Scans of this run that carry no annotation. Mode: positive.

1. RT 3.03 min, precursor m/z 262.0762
m/z 120.070/5 | 216.051/4 | 217.058/58 | 218.062/12 | 219.074/22 | 220.078/3 | 235.066/9 | 244.067/3 | 249.068/2 | 262.076/100.

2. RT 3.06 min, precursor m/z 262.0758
m/z 120.070/5 | 207.075/3 | 216.050/4 | 217.058/52 | 218.063/12 | 219.074/18 | 220.075/3 | 235.067/9 | 244.066/4 | 262.076/100.

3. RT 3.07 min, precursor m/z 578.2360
m/z 129.091/63 | 136.064/67 | 155.068/50 | 185.149/45 | 191.069/55 | 201.052/80 | 219.062/100 | 261.122/65 | 300.112/92 | 318.122/45.

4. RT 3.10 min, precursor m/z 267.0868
m/z 86.088/8 | 120.070/15 | 121.072/10 | 130.057/15 | 137.041/9 | 143.060/13 | 144.069/100 | 145.074/9 | 173.099/8 | 182.078/8.

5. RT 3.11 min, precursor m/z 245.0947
m/z 98.044/9 | 103.040/15 | 120.064/58 | 121.066/8 | 125.054/7 | 153.045/18 | 154.052/100 | 155.054/10 | 172.089/16 | 245.093/8.

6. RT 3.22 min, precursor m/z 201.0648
m/z 115.033/56 | 117.035/60 | 118.042/14 | 130.041/59 | 131.046/14 | 132.056/100 | 142.038/64 | 158.055/15 | 159.062/95 | 160.064/21.

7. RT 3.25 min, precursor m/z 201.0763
m/z 115.037/21 | 117.041/39 | 129.049/14 | 130.048/44 | 132.063/86 | 142.047/42 | 145.070/36 | 159.072/72 | 171.068/24 | 174.070/100.

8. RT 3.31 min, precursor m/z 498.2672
m/z 120.089/79 | 129.113/53 | 181.112/42 | 256.184/40 | 327.673/42 | 399.210/40 | 447.737/100 | 448.240/37 | 467.265/78 | 498.265/46.

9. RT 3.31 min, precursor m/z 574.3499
m/z 86.102/51 | 120.088/47 | 127.096/70 | 129.112/100 | 143.091/50 | 155.093/68 | 171.090/57 | 197.142/46 | 226.137/59 | 571.360/62.

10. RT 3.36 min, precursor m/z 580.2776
m/z 102.051/20 | 120.077/35 | 129.098/42 | 143.076/18 | 171.071/23 | 182.075/32 | 259.085/17 | 295.154/100 | 296.157/18 | 343.154/20.

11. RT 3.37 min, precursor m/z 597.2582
m/z 120.071/100 | 129.092/32 | 203.050/15 | 207.096/19 | 229.101/16 | 235.091/11 | 240.115/24 | 245.057/25 | 332.085/18 | 344.117/12.

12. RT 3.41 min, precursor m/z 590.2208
m/z 169.117/4 | 237.098/16 | 263.037/5 | 350.170/30 | 351.173/6 | 378.090/11 | 431.148/5 | 477.148/47 | 478.151/10 | 590.221/100.

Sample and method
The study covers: Staphylococcus aureus, Staphylococcus haemolyticus, Acinetobacter pittii, Pantoea conspicua
Instrument: maXis
Preparation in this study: 50% MeOH extraction of bacterial isolates; C18 reversed-phase UHPLC, Bruker maXis Impact QTOF, positive mode LC-MS/MS, 5 uL injection.
Method: C18 reversed phase, positive mode, maXis Impact
Extract: 50% methanol
Material: bacterial isolate extract
Title: Metabolome vs Metagenome Project
Accession: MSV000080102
